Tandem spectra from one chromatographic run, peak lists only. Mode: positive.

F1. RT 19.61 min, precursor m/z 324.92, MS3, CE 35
33-100% at m/z 162.918.
8-33% at m/z 281.096.

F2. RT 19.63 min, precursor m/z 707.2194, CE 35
33-100% at m/z 366.304 365.353.
0-8% at m/z 306.261.

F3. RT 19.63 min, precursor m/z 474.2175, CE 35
33-100% at m/z 342.905 324.864 162.959.
8-33% at m/z 306.782.
0-8% at m/z 341.294 288.886 270.864 144.927.

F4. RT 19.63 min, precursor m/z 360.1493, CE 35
33-100% at m/z 353.297 343.885.
8-33% at m/z 342.979 326.062 323.136 280.942.

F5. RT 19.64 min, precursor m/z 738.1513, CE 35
33-100% at m/z 456.089.
8-33% at m/z 669.976 618.861 485.737 438.241 396.936 336.706.
0-8% at m/z 720.163 708.440 678.774 677.964 660.971 615.278 601.427 576.275 520.471 450.335 396.203.

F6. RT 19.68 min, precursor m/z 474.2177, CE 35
33-100% at m/z 342.969 324.874.
8-33% at m/z 162.888.
0-8% at m/z 306.898 271.069 144.835.

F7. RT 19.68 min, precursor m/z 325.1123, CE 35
33-100% at m/z 269.171 268.193.
0-8% at m/z 306.980 289.025 212.092 162.883.

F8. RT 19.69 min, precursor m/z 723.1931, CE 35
33-100% at m/z 562.018 552.740 380.667 323.932.
8-33% at m/z 553.360 381.823.

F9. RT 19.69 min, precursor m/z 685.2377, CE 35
33-100% at m/z 669.017 650.840 641.051 589.075 587.766 506.964 382.391 345.060.
8-33% at m/z 431.883 396.297 343.130 324.050.

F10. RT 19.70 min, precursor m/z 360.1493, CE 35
33-100% at m/z 344.074 343.189.
8-33% at m/z 353.265 352.333 325.799 258.181 227.191.
0-8% at m/z 330.827 325.028 254.932.

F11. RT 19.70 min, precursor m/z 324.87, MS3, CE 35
33-100% at m/z 163.040.

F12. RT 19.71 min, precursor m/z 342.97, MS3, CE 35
33-100% at m/z 324.860 113.629.

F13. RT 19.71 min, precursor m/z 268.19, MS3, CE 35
33-100% at m/z 212.176.
0-8% at m/z 252.216.

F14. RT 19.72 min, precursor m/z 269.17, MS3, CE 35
33-100% at m/z 213.144.
8-33% at m/z 212.073.
0-8% at m/z 253.267.

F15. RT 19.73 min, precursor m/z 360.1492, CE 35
33-100% at m/z 342.864.
0-8% at m/z 324.945.

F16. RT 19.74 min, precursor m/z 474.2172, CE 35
33-100% at m/z 342.934 324.855 162.885.
8-33% at m/z 306.732.
0-8% at m/z 270.813 180.917 144.901.

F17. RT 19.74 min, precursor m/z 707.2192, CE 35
33-100% at m/z 365.246.

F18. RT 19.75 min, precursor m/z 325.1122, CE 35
33-100% at m/z 269.242 268.153.
0-8% at m/z 288.975 162.854.

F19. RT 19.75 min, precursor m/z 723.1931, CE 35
33-100% at m/z 694.798 627.641.
8-33% at m/z 381.210 347.844.

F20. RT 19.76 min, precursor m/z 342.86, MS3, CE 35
33-100% at m/z 325.051 306.267.
0-8% at m/z 244.079.

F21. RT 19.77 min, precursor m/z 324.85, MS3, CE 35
33-100% at m/z 176.891 163.035 145.022.
8-33% at m/z 127.940.

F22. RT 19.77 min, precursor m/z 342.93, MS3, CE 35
33-100% at m/z 324.773.
8-33% at m/z 163.176.

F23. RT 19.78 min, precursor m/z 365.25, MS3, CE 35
33-100% at m/z 347.190 305.114.
8-33% at m/z 203.047.
0-8% at m/z 335.166 275.021 244.986 184.945.

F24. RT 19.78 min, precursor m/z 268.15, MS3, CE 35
33-100% at m/z 212.112.
8-33% at m/z 213.111.

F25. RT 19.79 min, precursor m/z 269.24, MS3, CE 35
33-100% at m/z 213.144.
8-33% at m/z 253.346 212.205.

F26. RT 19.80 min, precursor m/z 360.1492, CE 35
33-100% at m/z 342.863.
8-33% at m/z 324.852.

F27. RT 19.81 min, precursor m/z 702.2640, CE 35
33-100% at m/z 667.063 665.958 357.336 325.334.
8-33% at m/z 643.287 480.298 472.149.

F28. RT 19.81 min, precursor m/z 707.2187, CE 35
33-100% at m/z 365.249.

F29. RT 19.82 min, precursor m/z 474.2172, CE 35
33-100% at m/z 343.983 342.876 325.960 325.081.
8-33% at m/z 163.805 162.894.
0-8% at m/z 307.808 289.832.

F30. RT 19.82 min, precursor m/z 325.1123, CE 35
33-100% at m/z 269.242 268.126.
8-33% at m/z 289.086.
0-8% at m/z 166.169.

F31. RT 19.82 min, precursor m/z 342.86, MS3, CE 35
33-100% at m/z 324.297.

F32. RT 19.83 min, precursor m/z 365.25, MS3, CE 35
33-100% at m/z 347.156 304.979.
0-8% at m/z 317.280 245.228 203.104.

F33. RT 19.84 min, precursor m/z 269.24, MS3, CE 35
33-100% at m/z 213.088.
8-33% at m/z 253.072 212.069.
0-8% at m/z 206.267 183.898 167.184.

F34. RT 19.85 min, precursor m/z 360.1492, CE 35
33-100% at m/z 343.057.
8-33% at m/z 342.341.
0-8% at m/z 325.016.

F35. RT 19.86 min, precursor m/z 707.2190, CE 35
33-100% at m/z 365.243.

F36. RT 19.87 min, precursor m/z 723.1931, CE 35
33-100% at m/z 381.200 331.323.
8-33% at m/z 267.389.

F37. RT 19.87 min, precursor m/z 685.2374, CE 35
33-100% at m/z 668.055 494.080 487.039 483.021 431.148 324.923 271.295.
8-33% at m/z 632.590 544.416 402.353 343.979 343.198.

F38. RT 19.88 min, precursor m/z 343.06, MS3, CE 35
33-100% at m/z 324.631 306.697 110.330.
8-33% at m/z 162.987.

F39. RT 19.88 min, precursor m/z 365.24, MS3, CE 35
33-100% at m/z 347.031 305.169.

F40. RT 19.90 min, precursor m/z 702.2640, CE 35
33-100% at m/z 685.074 632.881 491.784 457.365 360.355.

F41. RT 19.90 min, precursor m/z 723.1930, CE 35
33-100% at m/z 624.919.

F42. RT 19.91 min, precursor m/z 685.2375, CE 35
33-100% at m/z 667.931 524.417 344.350 341.405 325.772.
8-33% at m/z 585.578 430.881 342.711.

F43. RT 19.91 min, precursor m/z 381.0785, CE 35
33-100% at m/z 369.380 249.171.
8-33% at m/z 363.320 361.104 340.052 290.158 251.296 239.949.
0-8% at m/z 372.169 335.168 321.207 317.352 250.197 174.091.

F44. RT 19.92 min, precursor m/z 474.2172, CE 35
33-100% at m/z 344.038 343.017 325.937 324.857 162.823.
8-33% at m/z 361.993 307.185 163.861.
0-8% at m/z 399.265 342.096 288.909 271.797 270.804 180.934 145.113.

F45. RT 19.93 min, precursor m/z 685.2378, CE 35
33-100% at m/z 667.140 666.492 363.702 343.097.
8-33% at m/z 504.944 504.172 487.079 462.955 358.669 343.698 325.171.
0-8% at m/z 553.211.

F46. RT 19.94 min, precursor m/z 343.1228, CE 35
33-100% at m/z 324.939.
8-33% at m/z 323.840 162.909.
0-8% at m/z 299.352 252.878 180.799.

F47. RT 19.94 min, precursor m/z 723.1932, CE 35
33-100% at m/z 381.488.
8-33% at m/z 472.912.

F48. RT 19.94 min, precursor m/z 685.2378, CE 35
33-100% at m/z 667.821 343.098 325.406.
8-33% at m/z 649.931 520.240 505.149 434.987 430.122.
0-8% at m/z 524.331.

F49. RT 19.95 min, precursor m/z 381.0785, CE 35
33-100% at m/z 363.210 249.246.
8-33% at m/z 334.835 309.185 262.987 250.113 153.124.

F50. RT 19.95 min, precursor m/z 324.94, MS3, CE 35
33-100% at m/z 224.881 162.952.
8-33% at m/z 287.894 278.395 144.638.

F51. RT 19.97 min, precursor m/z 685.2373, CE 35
33-100% at m/z 666.864 342.915.
8-33% at m/z 648.685 505.059 486.769 464.908 430.041.
0-8% at m/z 523.116 504.095 468.487 429.209.

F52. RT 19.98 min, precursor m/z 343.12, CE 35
33-100% at m/z 324.850.
8-33% at m/z 162.795.
0-8% at m/z 306.723 180.782.

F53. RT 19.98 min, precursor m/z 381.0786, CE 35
33-100% at m/z 249.206.
8-33% at m/z 372.300 279.130.
0-8% at m/z 294.167.

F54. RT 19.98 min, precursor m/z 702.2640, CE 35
33-100% at m/z 687.124 285.689.

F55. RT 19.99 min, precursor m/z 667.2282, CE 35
33-100% at m/z 649.076 487.293.
8-33% at m/z 456.160 324.907 306.812.

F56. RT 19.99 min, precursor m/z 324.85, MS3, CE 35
33-100% at m/z 287.472 162.801.
8-33% at m/z 144.791.

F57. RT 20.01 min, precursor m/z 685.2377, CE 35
33-100% at m/z 667.101 666.231 486.829 342.957.
8-33% at m/z 648.974 612.459 504.723 341.341 324.927.
0-8% at m/z 324.266.

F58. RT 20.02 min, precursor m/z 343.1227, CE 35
33-100% at m/z 324.961.
8-33% at m/z 162.952.
0-8% at m/z 306.898.

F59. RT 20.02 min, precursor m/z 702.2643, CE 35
33-100% at m/z 549.009.
8-33% at m/z 598.084 200.460.

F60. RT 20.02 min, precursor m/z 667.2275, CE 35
33-100% at m/z 649.147.
8-33% at m/z 505.050 254.654.

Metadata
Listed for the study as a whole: food metagenome, blank sample
Instrument: LTQ-FT (Thermo Fisher Scientific)
Run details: food: Liquid milk; organism: food metagenome
Dataset: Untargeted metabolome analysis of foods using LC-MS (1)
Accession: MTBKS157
